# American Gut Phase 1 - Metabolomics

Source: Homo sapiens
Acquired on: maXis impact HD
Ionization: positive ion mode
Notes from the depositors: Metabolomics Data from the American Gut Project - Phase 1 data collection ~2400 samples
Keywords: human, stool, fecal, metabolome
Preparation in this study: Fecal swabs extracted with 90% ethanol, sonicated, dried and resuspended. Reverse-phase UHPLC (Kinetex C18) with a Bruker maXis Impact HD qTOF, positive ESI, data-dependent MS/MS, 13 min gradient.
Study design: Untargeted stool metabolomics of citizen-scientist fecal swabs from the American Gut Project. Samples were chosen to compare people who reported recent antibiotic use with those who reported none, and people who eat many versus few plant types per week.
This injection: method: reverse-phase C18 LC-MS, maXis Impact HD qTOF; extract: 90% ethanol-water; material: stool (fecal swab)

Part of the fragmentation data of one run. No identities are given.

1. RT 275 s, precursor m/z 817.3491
- 817.3456(100)
- 813.3096(13)
- 698.0766(12)
- 689.6899(14)
- 673.0236(15)
- 523.0138(11)
- 458.2889(11)
- 379.2235(11)
- 249.1070(12)
- 211.1320(18)

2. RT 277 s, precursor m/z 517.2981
- 517.2992(100)
- 515.2944(12)
- 514.2373(16)
- 487.1384(10)
- 441.2196(15)
- 397.2459(12)
- 293.1554(10)
- 263.1721(12)
- 143.1060(10)
- 116.0632(14)

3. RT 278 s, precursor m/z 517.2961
- 517.2963(100)
- 495.1430(11)
- 421.7211(12)
- 407.0213(11)
- 219.1276(11)
- 213.0525(12)
- 206.0600(11)
- 186.1386(11)
- 183.1425(11)
- 173.0810(16)

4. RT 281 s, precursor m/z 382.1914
- 382.1861(100)
- 376.6820(22)
- 323.1529(57)
- 321.1672(94)
- 261.1469(22)
- 171.1408(20)
- 162.1371(20)
- 145.0889(20)
- 143.1118(20)
- 121.1022(23)

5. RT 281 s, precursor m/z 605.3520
- 605.3480(100)
- 603.3563(12)
- 549.2258(19)
- 227.1400(22)
- 225.1664(10)
- 212.1046(11)
- 163.0723(11)
- 143.0818(15)
- 133.0831(9)
- 131.0861(14)

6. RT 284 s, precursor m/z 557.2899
- 557.2885(100)
- 555.4094(6)
- 555.2291(6)
- 553.0101(6)
- 406.2085(6)
- 291.2224(11)
- 235.0873(6)
- 231.1630(6)
- 230.0417(6)
- 181.0997(6)

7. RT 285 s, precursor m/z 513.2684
- 513.2689(100)
- 511.2531(23)
- 453.2125(15)
- 423.2023(8)
- 410.4011(9)
- 391.1655(10)
- 249.0467(11)
- 203.0343(8)
- 167.0952(9)
- 157.0966(11)

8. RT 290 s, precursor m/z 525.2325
- 525.2346(100)
- 466.2007(10)
- 465.2125(44)
- 405.1862(36)
- 241.1786(23)
- 206.7943(8)
- 204.1462(8)
- 203.1469(17)
- 145.1042(28)
- 133.0876(10)

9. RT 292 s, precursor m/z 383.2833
- 365.2514(11)
- 172.1416(9)
- 171.1374(100)

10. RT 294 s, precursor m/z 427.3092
- 427.3065(2)
- 410.2820(5)
- 409.2799(17)
- 172.1398(12)
- 171.1370(100)

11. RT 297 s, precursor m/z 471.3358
- 471.3358(3)
- 454.3095(5)
- 453.3051(17)
- 172.1404(11)
- 171.1370(100)
- 133.0854(4)
- 89.0587(4)

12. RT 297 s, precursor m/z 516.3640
- 514.3587(21)
- 498.3341(5)
- 497.3312(18)
- 177.1115(2)
- 172.1411(11)
- 171.1371(100)
- 133.0847(5)
- 89.0587(4)

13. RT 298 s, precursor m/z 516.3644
- 514.3586(20)
- 498.3364(4)
- 497.3318(17)
- 172.1409(12)
- 171.1370(100)
- 133.0848(4)
- 89.0586(4)

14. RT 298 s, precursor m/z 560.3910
- 560.3914(3)
- 558.3853(36)
- 542.3616(5)
- 541.3580(18)
- 177.1119(2)
- 172.1406(12)
- 171.1373(100)
- 133.0850(6)
- 89.0587(5)

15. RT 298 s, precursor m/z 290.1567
- 290.1556(100)
- 277.0939(9)
- 251.0779(11)
- 233.0690(12)
- 227.1033(13)
- 218.1005(7)
- 196.0881(7)
- 189.0419(7)
- 171.1363(19)
- 161.0644(12)

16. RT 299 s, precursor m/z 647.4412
- 647.4414(20)
- 630.4139(5)
- 629.4128(11)
- 507.2798(3)
- 177.1105(3)
- 172.1403(11)
- 171.1371(100)
- 133.0849(7)
- 89.0588(7)

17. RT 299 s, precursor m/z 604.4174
- 604.4170(3)
- 602.4109(47)
- 586.3893(4)
- 585.3841(15)
- 463.2523(2)
- 177.1108(2)
- 172.1409(11)
- 171.1372(100)
- 133.0850(6)
- 89.0583(6)

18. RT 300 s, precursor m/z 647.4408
- 647.4393(19)
- 630.4149(4)
- 629.4105(13)
- 507.2752(2)
- 172.1408(11)
- 171.1372(100)
- 133.0849(7)
- 89.0585(7)

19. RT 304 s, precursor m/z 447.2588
- 447.2563(66)
- 444.7452(9)
- 177.1151(9)
- 172.1406(22)
- 171.1368(100)
- 153.0837(4)
- 133.0857(15)
- 127.1115(10)
- 89.0590(21)
- 87.0425(5)

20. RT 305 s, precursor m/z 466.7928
- 466.7863(7)
- 465.2080(8)
- 455.8174(7)
- 222.9725(6)
- 177.1084(11)
- 171.1372(100)
- 133.0850(14)
- 89.0582(9)
- 87.0420(9)
- 80.0523(7)

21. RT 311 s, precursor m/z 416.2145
- 416.2151(4)
- 412.2056(2)
- 282.1395(2)
- 136.0833(2)
- 135.0802(17)
- 129.0531(3)
- 120.0869(12)
- 119.0845(100)
- 107.0847(3)

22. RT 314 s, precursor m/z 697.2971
- 697.3036(100)
- 695.4294(12)
- 695.3871(11)
- 638.2881(10)
- 637.2850(26)
- 517.2410(11)
- 401.2339(9)
- 343.1270(9)
- 257.1922(9)
- 255.1593(11)

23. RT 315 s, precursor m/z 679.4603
- 679.4641(100)
- 677.4099(12)
- 677.3635(11)
- 559.2711(14)
- 357.1438(13)
- 355.2031(7)
- 320.6942(7)
- 199.1588(7)
- 151.0998(7)
- 147.0627(7)

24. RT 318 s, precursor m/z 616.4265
- 616.4246(82)
- 558.0122(27)
- 539.9969(40)
- 477.9841(29)
- 413.9758(28)
- 274.9305(28)
- 246.9189(26)
- 227.9314(39)
- 185.1518(100)
- 133.0865(60)

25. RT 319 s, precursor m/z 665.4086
- 665.4070(100)
- 663.4207(15)
- 662.4175(23)
- 661.4116(11)
- 625.3494(6)
- 358.1586(6)
- 357.1448(59)
- 352.1965(6)
- 335.1678(17)
- 305.1532(8)

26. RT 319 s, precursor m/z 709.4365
- 709.4358(100)
- 707.4462(12)
- 707.3176(9)
- 706.4586(14)
- 706.4116(8)
- 705.4333(9)
- 425.2960(9)
- 317.2775(7)
- 269.1904(12)
- 177.1178(7)

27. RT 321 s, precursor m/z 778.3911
- 776.4678(38)
- 775.4805(100)
- 735.3403(15)
- 723.3206(24)
- 715.3071(16)
- 706.0571(16)
- 666.3569(17)
- 521.2784(17)
- 363.1903(16)
- 133.0833(17)

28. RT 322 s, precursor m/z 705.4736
- 703.4035(4)
- 699.3289(5)
- 375.2843(6)
- 358.2806(37)
- 357.2778(100)
- 221.1526(5)
- 215.1793(7)
- 193.1212(5)
- 175.1466(6)
- 133.0984(6)

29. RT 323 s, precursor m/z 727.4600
- 725.4297(21)
- 725.3373(27)
- 724.4120(29)
- 723.4160(20)
- 665.3126(18)
- 607.2715(15)
- 416.2846(31)
- 415.2817(100)
- 269.2082(28)
- 225.1607(14)

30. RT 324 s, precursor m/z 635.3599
- 635.3643(100)
- 632.3948(5)
- 579.2668(5)
- 519.2509(5)
- 313.1830(5)
- 269.2081(4)
- 257.1882(5)
- 171.1409(6)
- 119.0827(5)
- 95.0847(4)

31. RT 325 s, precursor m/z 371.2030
- 371.2024(100)
- 367.1846(2)
- 355.2659(3)
- 347.2021(2)
- 287.0644(3)
- 243.1335(2)
- 201.0797(2)
- 200.1183(2)
- 171.9524(3)
- 162.1369(3)

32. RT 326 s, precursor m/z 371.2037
- 371.2036(100)
- 347.2034(2)
- 346.2144(1)
- 219.9118(1)
- 216.9178(1)
- 208.0791(1)
- 178.0007(1)
- 162.1275(1)
- 121.0662(1)
- 79.0187(1)

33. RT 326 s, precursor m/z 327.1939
- 325.1519(47)
- 267.1969(57)
- 225.0941(57)
- 207.1733(100)
- 199.0425(81)
- 193.0972(49)
- 178.8938(54)
- 107.0843(87)
- 105.0729(47)
- 91.0515(99)

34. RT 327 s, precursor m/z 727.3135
- 727.3228(100)
- 725.4106(17)
- 725.3289(83)
- 667.2957(32)
- 666.3218(18)
- 665.3073(23)
- 606.3031(14)
- 269.2107(14)
- 225.1640(38)
- 183.1168(18)

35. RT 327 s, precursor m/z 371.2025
- 371.2024(100)
- 369.1881(2)
- 363.1084(2)
- 346.7362(2)
- 346.2055(2)
- 329.1925(2)
- 328.2049(4)
- 310.1974(2)
- 247.0877(2)
- 171.1411(2)

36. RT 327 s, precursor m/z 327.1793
- 327.1767(100)
- 290.2192(5)
- 169.0633(6)
- 149.0423(7)
- 147.1168(5)
- 131.0859(5)
- 107.0850(10)
- 91.0542(10)
- 85.0991(5)
- 81.0692(5)

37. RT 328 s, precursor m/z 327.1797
- 327.1822(100)
- 325.2001(11)
- 267.2004(9)
- 227.0917(8)
- 207.1749(8)
- 189.1650(7)
- 135.1185(7)
- 119.0811(10)
- 93.0723(7)
- 89.0588(9)

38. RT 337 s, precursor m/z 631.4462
- 631.4479(14)
- 614.4192(4)
- 613.4163(11)
- 200.1720(11)
- 199.1687(100)
- 133.0851(6)
- 89.0586(6)

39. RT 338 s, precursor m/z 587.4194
- 587.4182(10)
- 570.3944(5)
- 569.3898(15)
- 200.1712(13)
- 199.1686(100)
- 177.1113(3)
- 133.0848(5)
- 89.0588(4)

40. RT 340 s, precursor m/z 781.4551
- 781.4554(100)
- 779.5101(12)
- 778.5062(6)
- 723.4752(6)
- 451.2261(5)
- 437.1874(5)
- 371.1628(4)
- 199.1672(7)
- 171.1407(6)
- 133.0911(5)

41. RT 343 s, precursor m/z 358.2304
- 297.2064(16)
- 237.1834(15)
- 178.1664(14)
- 177.1633(100)
- 135.1131(19)
- 121.0982(24)
- 107.0846(29)
- 95.0841(19)
- 81.0679(33)
- 79.0520(12)

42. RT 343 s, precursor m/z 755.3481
- 755.3536(100)
- 753.3635(61)
- 751.4087(9)
- 695.3198(23)
- 693.3474(15)
- 635.3074(13)
- 575.2883(9)
- 573.3002(12)
- 515.2673(8)
- 455.2335(11)

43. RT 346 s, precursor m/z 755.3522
- 755.3475(100)
- 753.5020(14)
- 753.3698(87)
- 752.3878(8)
- 696.3339(11)
- 695.3250(28)
- 694.3427(11)
- 693.3416(17)
- 635.3046(15)
- 513.2790(11)

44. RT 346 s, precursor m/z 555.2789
- 555.2740(100)
- 553.3181(26)
- 553.2800(15)
- 495.2612(24)
- 435.2327(18)
- 375.2080(11)
- 199.1266(16)
- 177.1300(16)
- 177.1077(10)
- 133.0895(11)

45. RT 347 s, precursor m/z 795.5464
- 795.5485(100)
- 793.4831(5)
- 793.3864(4)
- 738.3994(4)
- 612.0956(3)
- 558.8434(3)
- 475.3160(4)
- 385.1737(4)
- 371.1604(8)
- 89.0603(5)

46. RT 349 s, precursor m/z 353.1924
- 353.1900(100)
- 336.2814(7)
- 293.1631(11)
- 217.2135(6)
- 195.1208(6)
- 177.1596(5)
- 151.1460(14)
- 117.0712(7)
- 109.1032(9)
- 95.0830(16)

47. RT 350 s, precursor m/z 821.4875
- 821.4913(100)
- 818.5171(4)
- 817.5279(7)
- 759.4075(3)
- 598.3472(4)
- 281.2451(5)
- 215.1252(6)
- 199.1443(3)
- 171.1369(5)
- 129.0706(3)

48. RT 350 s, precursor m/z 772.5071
- 772.5067(78)
- 770.4706(12)
- 769.3504(12)
- 215.1279(73)
- 177.1115(15)
- 175.1294(27)
- 171.1363(100)
- 133.0872(13)
- 117.0896(30)
- 89.0596(12)

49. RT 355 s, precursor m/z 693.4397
- 693.4396(100)
- 691.4485(5)
- 690.4395(10)
- 689.4564(11)
- 637.3162(8)
- 635.3382(6)
- 397.2400(4)
- 177.1134(5)
- 133.0826(4)
- 131.0835(3)

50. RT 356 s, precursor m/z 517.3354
- 517.3348(100)
- 515.3516(6)
- 515.3174(4)
- 514.3115(5)
- 473.1752(4)
- 454.1736(8)
- 441.2796(5)
- 436.1548(4)
- 203.1790(6)
- 107.0836(6)

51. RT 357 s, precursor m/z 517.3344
- 517.3362(100)
- 515.3528(13)
- 514.3469(7)
- 468.7967(10)
- 454.1733(11)
- 381.2599(7)
- 275.1967(7)
- 217.1967(5)
- 177.1059(6)
- 161.1296(6)

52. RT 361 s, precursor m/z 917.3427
- 914.4339(5)
- 913.4294(8)
- 579.1406(9)
- 578.1362(49)
- 577.1337(100)
- 385.0902(9)
- 308.1736(6)
- 193.0485(22)
- 149.1330(5)
- 149.0221(18)

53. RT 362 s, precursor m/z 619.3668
- 619.3663(100)
- 558.0177(20)
- 540.0065(62)
- 477.9904(33)
- 455.9874(24)
- 393.9710(26)
- 331.9530(28)
- 289.9462(20)
- 269.9369(21)
- 245.9362(32)

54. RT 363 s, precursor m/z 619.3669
- 619.3691(100)
- 558.0145(25)
- 540.0026(47)
- 477.9882(26)
- 475.9962(26)
- 455.9843(20)
- 413.9772(22)
- 393.9734(24)
- 331.9554(25)
- 269.9367(21)

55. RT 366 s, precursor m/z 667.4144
- 667.4101(100)
- 665.7557(39)
- 665.4196(38)
- 407.1995(28)
- 247.2040(38)
- 221.1394(43)
- 199.1290(27)
- 177.1125(42)
- 133.0849(84)
- 89.0587(57)

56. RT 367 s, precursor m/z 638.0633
- 638.0568(56)
- 636.4089(45)
- 635.4030(47)
- 634.3867(32)
- 451.2319(29)
- 247.2050(32)
- 227.1997(30)
- 177.1106(31)
- 133.0851(100)
- 89.0582(93)

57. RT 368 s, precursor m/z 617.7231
- 540.0057(19)
- 291.2289(26)
- 247.2038(20)
- 221.1386(37)
- 199.1256(22)
- 177.1111(74)
- 133.0848(100)
- 89.0582(84)
- 87.0424(18)
- 85.0996(22)

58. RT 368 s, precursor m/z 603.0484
- 291.2328(28)
- 221.1371(31)
- 177.1111(62)
- 165.0890(20)
- 155.0989(22)
- 133.0852(100)
- 124.0789(21)
- 121.0632(34)
- 89.0584(96)
- 87.0424(22)

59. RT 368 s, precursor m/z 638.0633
- 638.0609(95)
- 636.4027(34)
- 451.2318(30)
- 247.2059(33)
- 227.1994(29)
- 221.1388(35)
- 177.1110(63)
- 166.0902(26)
- 133.0844(100)
- 89.0584(93)

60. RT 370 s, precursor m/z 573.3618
- 247.2064(25)
- 227.2002(30)
- 221.1380(24)
- 177.1109(57)
- 155.0987(23)
- 146.0929(27)
- 133.0848(89)
- 121.0634(24)
- 89.0582(100)
- 87.0428(22)

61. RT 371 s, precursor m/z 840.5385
- 840.5381(100)
- 839.0054(1)
- 838.5026(3)
- 838.0056(5)
- 837.5025(6)
- 836.5872(2)
- 639.3597(2)
- 228.2043(2)
- 227.1998(2)

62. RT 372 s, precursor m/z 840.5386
- 840.5390(100)
- 837.5049(2)
- 836.5858(2)
- 639.3580(2)
- 228.2025(2)
- 227.2002(3)

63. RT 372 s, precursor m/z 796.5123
- 796.5134(100)
- 794.4803(2)
- 793.9789(3)
- 793.4775(3)
- 792.5601(2)
- 595.3290(2)
- 228.2039(1)
- 227.2005(2)

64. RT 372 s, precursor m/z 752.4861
- 752.4864(100)
- 749.9547(2)
- 749.4546(2)
- 551.3050(3)
- 227.1999(2)
- 133.0847(2)

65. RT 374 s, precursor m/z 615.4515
- 615.4510(18)
- 598.4244(6)
- 597.4209(17)
- 228.2029(16)
- 227.2001(100)
- 177.1116(3)
- 133.0844(6)
- 89.0588(6)

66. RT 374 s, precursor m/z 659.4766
- 659.4768(16)
- 642.4512(4)
- 641.4476(9)
- 463.2520(3)
- 228.2031(15)
- 227.2000(100)
- 177.1117(3)
- 133.0850(7)
- 89.0585(6)

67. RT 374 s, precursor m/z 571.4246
- 571.4246(8)
- 554.3972(4)
- 553.3958(13)
- 228.2035(16)
- 227.1998(100)
- 177.1115(2)
- 133.0847(5)
- 89.0585(4)

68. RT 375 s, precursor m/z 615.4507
- 615.4512(17)
- 598.4241(6)
- 597.4203(15)
- 228.2031(16)
- 227.1999(100)
- 177.1111(3)
- 133.0848(5)
- 89.0587(5)

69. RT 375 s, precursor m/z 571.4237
- 571.4238(7)
- 554.3983(5)
- 553.3937(13)
- 228.2033(16)
- 227.1999(100)
- 177.1111(3)
- 133.0846(5)
- 89.0584(4)

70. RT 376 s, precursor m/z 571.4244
- 571.4249(8)
- 554.3973(4)
- 553.3940(13)
- 228.2034(17)
- 227.2001(100)
- 133.0849(4)
- 89.0586(4)

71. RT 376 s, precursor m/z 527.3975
- 527.3997(5)
- 510.3724(5)
- 509.3684(15)
- 228.2033(16)
- 227.1999(100)
- 133.0846(3)
- 89.0581(3)

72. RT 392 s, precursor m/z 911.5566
- 911.5562(93)
- 909.5632(11)
- 909.4471(100)
- 907.5858(13)
- 849.4180(12)
- 790.3967(11)
- 730.3927(10)
- 669.3613(10)
- 609.3399(17)
- 227.1970(14)

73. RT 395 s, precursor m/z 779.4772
- 779.4771(100)
- 777.5068(5)
- 776.5269(3)
- 776.4365(1)
- 775.5219(5)
- 775.4753(2)
- 723.4022(1)
- 228.2022(2)
- 227.2007(6)
- 215.1783(1)

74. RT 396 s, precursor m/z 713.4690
- 713.4713(3)
- 711.4337(4)
- 685.4705(4)
- 325.2730(11)
- 249.1341(4)
- 228.2028(13)
- 227.1994(100)
- 205.1043(4)
- 135.1159(3)
- 133.0865(6)

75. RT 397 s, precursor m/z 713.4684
- 711.4218(7)
- 686.4803(5)
- 326.2758(3)
- 325.2730(13)
- 309.2749(3)
- 228.2039(15)
- 227.2001(100)
- 199.1659(2)
- 133.0868(10)
- 89.0576(5)

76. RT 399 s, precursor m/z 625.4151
- 623.0349(25)
- 622.0295(100)
- 558.0179(4)
- 540.0078(7)
- 477.9911(4)
- 475.9937(4)
- 331.9510(5)
- 243.9401(4)
- 228.2035(6)
- 227.1997(43)

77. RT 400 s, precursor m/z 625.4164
- 623.0306(28)
- 622.0278(100)
- 558.0137(4)
- 540.0055(7)
- 475.9941(4)
- 393.9656(5)
- 228.2035(15)
- 227.9235(4)
- 227.1999(58)
- 133.0845(4)

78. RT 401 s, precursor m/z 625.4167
- 623.0320(28)
- 622.0294(100)
- 540.0081(7)
- 477.9875(4)
- 393.9693(4)
- 331.9535(5)
- 289.9418(5)
- 247.9318(5)
- 228.2030(4)
- 227.2006(28)

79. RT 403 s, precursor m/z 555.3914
- 555.3918(10)
- 553.3314(3)
- 509.3707(2)
- 257.2223(3)
- 256.2348(3)
- 255.2319(13)
- 228.2038(14)
- 227.2001(100)

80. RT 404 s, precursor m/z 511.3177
- 511.3180(100)
- 465.3464(4)
- 256.2340(10)
- 255.2311(81)
- 228.2022(8)
- 227.2006(84)
- 210.1146(4)
- 177.1108(6)
- 133.0848(13)
- 89.0577(11)

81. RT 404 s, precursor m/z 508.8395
- 507.2923(5)
- 465.3385(5)
- 256.2344(15)
- 255.2324(81)
- 228.2032(14)
- 227.1995(100)
- 211.2049(4)
- 177.1100(7)
- 133.0846(8)
- 89.0583(12)

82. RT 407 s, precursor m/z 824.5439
- 824.5437(100)
- 820.5839(2)
- 595.3317(3)
- 256.2328(2)
- 255.2331(2)

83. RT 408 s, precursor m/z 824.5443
- 824.5436(100)
- 820.5903(2)
- 595.3315(2)
- 256.2339(2)
- 255.2304(3)

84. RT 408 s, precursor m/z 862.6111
- 862.6110(33)
- 845.5826(2)
- 801.5564(2)
- 256.2339(19)
- 255.2309(100)
- 177.1103(3)
- 133.0845(7)
- 89.0584(8)

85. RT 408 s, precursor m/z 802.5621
- 802.5620(7)
- 387.3095(3)
- 256.2350(17)
- 255.2313(100)
- 177.1113(4)
- 133.0851(8)
- 89.0585(6)

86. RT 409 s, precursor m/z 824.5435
- 824.5435(100)
- 820.5854(1)
- 595.3299(2)
- 256.2356(2)
- 255.2308(3)

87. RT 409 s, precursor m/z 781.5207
- 781.5212(11)
- 779.5145(100)

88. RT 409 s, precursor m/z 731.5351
- 731.5355(19)
- 713.5056(6)
- 507.2772(3)
- 256.2348(18)
- 255.2314(100)
- 133.0849(6)
- 89.0587(6)

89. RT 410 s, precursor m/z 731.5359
- 731.5357(28)
- 714.5103(4)
- 713.5048(9)
- 507.2774(3)
- 256.2349(19)
- 255.2315(100)
- 177.1120(3)
- 133.0847(5)
- 89.0582(6)

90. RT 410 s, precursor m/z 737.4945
- 737.4938(11)
- 735.4880(100)

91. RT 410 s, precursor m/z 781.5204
- 781.5204(11)
- 779.5142(100)

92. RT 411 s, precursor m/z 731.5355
- 731.5361(19)
- 714.5088(2)
- 713.5060(7)
- 507.2776(3)
- 256.2347(18)
- 255.2316(100)
- 133.0846(7)
- 89.0587(5)

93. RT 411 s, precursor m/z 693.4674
- 693.4674(10)
- 691.4617(100)

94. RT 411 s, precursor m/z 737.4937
- 737.4940(11)
- 735.4879(100)

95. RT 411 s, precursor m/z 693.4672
- 693.4670(10)
- 691.4609(100)

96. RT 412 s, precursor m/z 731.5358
- 731.5350(15)
- 714.5119(2)
- 713.5085(5)
- 669.4839(3)
- 257.2364(2)
- 256.2342(16)
- 255.2316(100)
- 177.1129(3)
- 133.0849(5)
- 89.0586(5)

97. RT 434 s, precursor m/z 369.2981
- 369.2964(100)
- 345.2072(6)
- 257.2256(7)
- 229.0694(6)
- 189.0194(7)
- 186.1259(8)
- 183.1858(9)
- 149.1326(8)
- 135.1177(10)
- 117.0871(8)

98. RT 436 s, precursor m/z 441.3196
- 441.3161(100)
- 439.2227(10)
- 438.2710(9)
- 261.2545(9)
- 161.1296(10)
- 135.1156(8)
- 95.0818(13)
- 93.0708(8)
- 83.0843(7)
- 79.0537(7)

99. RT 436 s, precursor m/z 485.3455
- 485.3489(100)
- 483.3322(21)
- 367.2983(4)
- 349.2807(5)
- 339.3446(5)
- 255.2460(5)
- 245.2334(5)
- 178.1154(5)
- 131.0687(4)
- 85.0995(6)

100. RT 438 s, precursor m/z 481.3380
- 479.3295(4)
- 285.2740(5)
- 284.2654(21)
- 283.2624(100)
- 239.2404(4)
- 221.1368(5)
- 177.1105(8)
- 133.0857(28)
- 131.0658(3)
- 89.0585(20)

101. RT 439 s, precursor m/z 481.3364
- 284.2659(21)
- 283.2629(100)
- 221.1397(2)
- 177.1107(15)
- 133.0851(18)
- 124.0785(3)
- 95.0846(3)
- 89.0588(21)
- 87.0427(5)
- 80.0537(2)

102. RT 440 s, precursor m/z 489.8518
- 488.2955(10)
- 284.2662(19)
- 283.2620(100)
- 239.2382(5)
- 199.1703(3)
- 177.1082(3)
- 144.0768(3)
- 133.0832(8)
- 89.0585(9)
- 85.0978(2)

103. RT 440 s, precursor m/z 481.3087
- 481.3073(100)
- 285.2668(3)
- 284.2669(17)
- 283.2617(90)
- 221.1380(4)
- 177.1115(11)
- 155.0994(5)
- 133.0849(17)
- 89.0583(16)
- 87.0433(3)

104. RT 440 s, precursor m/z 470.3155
- 470.3164(15)
- 467.5333(5)
- 284.2675(19)
- 283.2632(100)
- 239.2380(5)
- 188.1054(5)
- 133.0877(6)
- 109.0973(5)
- 95.0835(4)
- 89.0577(12)

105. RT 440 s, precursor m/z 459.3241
- 457.3624(3)
- 284.2650(19)
- 283.2628(100)
- 239.2385(3)
- 199.1272(2)
- 177.1114(14)
- 155.0966(4)
- 133.0852(30)
- 124.0796(2)
- 89.0584(17)

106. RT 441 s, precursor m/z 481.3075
- 481.3073(100)
- 284.2646(10)
- 283.2622(49)
- 239.2375(2)
- 221.1367(1)
- 177.1108(5)
- 155.0983(1)
- 133.0840(7)
- 89.0582(12)
- 85.0995(1)

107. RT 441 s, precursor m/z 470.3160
- 470.3103(7)
- 284.2660(14)
- 283.2634(100)
- 239.2371(5)
- 188.1035(4)
- 166.0885(4)
- 133.0835(4)
- 95.0843(5)
- 89.0596(7)
- 81.0669(3)

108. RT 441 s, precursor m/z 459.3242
- 284.2672(14)
- 283.2630(100)
- 239.2334(4)
- 221.1389(3)
- 177.1131(10)
- 133.0842(20)
- 123.1172(2)
- 89.0586(21)
- 80.0508(2)

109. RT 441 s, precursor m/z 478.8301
- 470.3239(3)
- 284.2659(18)
- 283.2630(100)
- 255.2346(3)
- 239.2376(4)
- 199.1705(4)
- 177.1117(8)
- 133.0844(14)
- 89.0589(15)
- 85.0995(4)

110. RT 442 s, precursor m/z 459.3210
- 285.2687(4)
- 284.2659(16)
- 283.2627(100)
- 239.2391(3)
- 221.1367(3)
- 199.1673(3)
- 177.1107(12)
- 133.0851(23)
- 89.0585(19)
- 87.0429(4)

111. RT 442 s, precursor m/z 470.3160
- 467.5399(4)
- 284.2656(29)
- 283.2631(100)
- 239.2339(11)
- 188.1028(4)
- 177.1116(4)
- 166.0883(4)
- 133.0858(9)
- 109.0992(5)
- 89.0592(10)

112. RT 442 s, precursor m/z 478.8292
- 285.2743(6)
- 284.2617(24)
- 283.2624(91)
- 257.2354(8)
- 256.2307(20)
- 255.2309(100)
- 177.1140(10)
- 171.1314(6)
- 133.0841(14)
- 89.0571(16)

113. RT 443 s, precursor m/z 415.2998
- 284.2666(23)
- 283.2637(100)
- 239.2404(9)
- 235.2452(9)
- 177.1116(21)
- 133.0852(40)
- 97.0996(6)
- 95.0824(22)
- 89.0594(49)
- 83.0840(7)

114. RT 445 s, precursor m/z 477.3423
- 285.2672(13)
- 283.2604(51)
- 256.2319(24)
- 255.2312(100)
- 235.1777(10)
- 227.2010(28)
- 143.1111(21)
- 138.9757(13)
- 133.0833(12)
- 118.0948(10)

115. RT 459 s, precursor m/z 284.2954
- 284.2914(100)
- 265.2449(9)
- 184.8727(11)
- 167.1432(8)
- 159.1212(6)
- 145.0972(8)
- 143.0849(9)
- 109.0647(12)
- 85.1004(9)

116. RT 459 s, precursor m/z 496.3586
- 494.5639(100)
- 284.2755(18)
- 283.2623(50)
- 199.1309(11)
- 177.1086(22)
- 171.1375(14)
- 159.1165(11)
- 155.0998(19)
- 133.0850(33)
- 89.0577(33)

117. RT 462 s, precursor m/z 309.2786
- 309.2750(100)
- 306.8664(8)
- 250.1830(7)
- 247.2525(12)
- 143.0863(7)
- 111.1141(10)
- 109.0996(8)
- 97.0953(8)
- 93.0713(7)
- 81.0709(7)

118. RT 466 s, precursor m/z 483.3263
- 483.3291(58)
- 481.3497(100)
- 480.5497(6)
- 429.9961(6)
- 233.1793(7)
- 229.1664(6)
- 178.1101(6)
- 171.1006(6)
- 117.0852(6)
- 111.1197(7)
